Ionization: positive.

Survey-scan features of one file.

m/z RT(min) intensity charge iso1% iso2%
819.229 6.44 1.6e1 - - -
195.141 6.44 2.0e1 - - -
419.100 6.46 6.5e1 - - -
166.092 6.47 4.1e1 - - -
112.018 6.47 3.4e1 - - -
321.182 6.47 2.1e1 - - -
111.986 6.48 2.5e1 - - -
405.131 6.49 2.1e1 - - -
115.967 6.49 1.7e1 - - -
171.998 6.49 1.4e1 - - -
895.281 6.49 1.4e1 - - -
158.008 6.52 2.4e1 - - -
186.965 6.53 4.8e1 - - -
141.964 6.54 3.6e1 1 11 -
115.966 6.55 1.6e1 - - -
182.972 6.56 1.5e1 - - -
130.012 6.59 1.6e1 - - -
139.993 6.60 1.5e1 - - -
156.976 6.63 1.5e1 - - -
315.236 6.64 5.2e1 - - -
171.997 6.64 1.5e1 - - -
549.312 6.65 5.6e1 1 42 -
567.317 6.65 3.0e1 - - -
764.416 6.65 1.9e1 - - -
567.327 6.66 2.3e1 - - -
111.987 6.66 2.8e1 - - -
301.257 6.66 2.4e1 - - -
128.954 6.68 6.4e1 - - -
169.982 6.68 2.5e1 - - -
158.008 6.71 2.3e1 - - -
171.999 6.72 1.6e1 - - -
141.964 6.73 4.1e1 - - -
111.984 6.74 2.1e1 - - -
115.971 6.75 2.1e1 - - -
557.165 6.76 2.0e1 - - -
154.996 6.77 1.6e1 - - -
100.510 6.78 1.5e1 - - -
130.012 6.79 1.9e1 - - -
159.968 6.81 1.6e1 - - -
113.967 6.82 6.5e1 - - -
